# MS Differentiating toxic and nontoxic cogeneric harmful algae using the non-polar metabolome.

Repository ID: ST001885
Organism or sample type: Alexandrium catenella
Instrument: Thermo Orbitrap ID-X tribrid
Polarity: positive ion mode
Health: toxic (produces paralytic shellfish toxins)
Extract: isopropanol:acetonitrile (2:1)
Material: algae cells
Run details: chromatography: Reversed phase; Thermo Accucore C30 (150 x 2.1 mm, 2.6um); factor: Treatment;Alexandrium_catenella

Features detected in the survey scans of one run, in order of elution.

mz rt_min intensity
551.503 8.90 3.8e6
857.886 8.90 5.3e5
1714.509 8.91 4.4e6
882.791 8.91 3.2e6
906.848 8.91 3.2e6
907.852 8.91 3.0e6
892.816 8.91 1.3e6
892.833 8.91 1.3e6
893.836 8.91 1.2e6
549.488 8.91 8.9e5
954.849 8.91 6.7e5
605.551 8.91 5.4e5
857.748 8.92 2.2e6
891.813 8.92 1.1e6
1241.063 8.92 1.1e6
1146.964 8.92 8.0e5
1692.508 8.92 4.9e5
880.824 8.93 9.3e5
890.817 8.93 6.1e5
1497.356 8.93 5.5e5
1688.494 8.94 4.4e6
894.848 8.94 4.1e6
906.849 8.94 2.7e6
908.864 8.94 1.9e6
1663.483 8.94 9.9e5
1198.986 8.94 8.6e5
962.854 8.94 6.3e5
1662.478 8.94 5.8e5
936.838 8.95 1.8e6
1026.849 8.95 1.4e6
1120.948 8.95 1.3e6
923.729 8.95 9.6e5
871.716 8.95 7.0e5
949.745 8.95 7.0e5
1052.864 8.95 5.8e5
955.852 8.95 5.7e5
829.726 8.96 1.1e6
953.836 8.97 1.5e6
1002.849 8.97 9.9e5
1068.917 8.97 5.5e5
794.724 8.97 5.5e5
896.771 8.97 5.5e5
1097.951 8.97 4.4e5
862.786 8.97 4.3e5
1170.963 8.98 2.5e6
978.864 8.98 7.2e5
1175.919 8.98 6.6e5
1684.249 8.98 4.5e5
931.773 8.98 4.8e5
1020.917 8.99 5.8e5
436.342 9.00 4.2e5
1161.882 9.02 2.4e6
1227.005 9.02 1.1e6
1241.021 9.02 7.5e5
992.843 9.02 4.9e5
226.951 9.02 4.4e5
1184.958 9.02 4.1e5
922.786 9.05 2.6e6
848.771 9.05 2.6e6
822.755 9.05 2.2e6
894.755 9.05 1.9e6
896.771 9.05 1.3e6
968.771 9.05 1.1e6
868.739 9.05 9.8e5
794.724 9.05 7.6e5
948.802 9.05 6.5e5
940.739 9.05 5.6e5
886.692 9.05 5.4e5
846.755 9.05 4.2e5
1197.982 9.06 2.0e6
1165.010 9.06 9.8e5
1179.026 9.06 6.4e5
1094.932 9.07 4.8e6
1099.888 9.07 1.5e6
1201.934 9.07 6.4e5
890.817 9.07 5.0e5
998.911 9.08 4.4e5
983.804 9.09 4.5e6
928.833 9.09 3.6e6
1062.942 9.09 2.6e6
1196.979 9.09 2.4e6
907.773 9.09 1.6e6
973.899 9.09 1.3e6
1006.880 9.09 1.1e6
1028.864 9.09 6.9e5
912.838 9.09 6.9e5
994.880 9.09 6.1e5
1005.860 9.09 4.7e5
1048.927 9.10 3.1e6
864.802 9.10 2.0e6
986.911 9.10 1.0e6
1072.948 9.10 1.3e6
1913.647 9.10 6.7e5
1077.903 9.10 4.7e5
972.895 9.11 1.7e6
1124.970 9.11 1.3e6
1887.632 9.11 7.2e5
982.871 9.11 4.5e5
1008.895 9.11 4.3e5
808.776 9.12 4.2e6
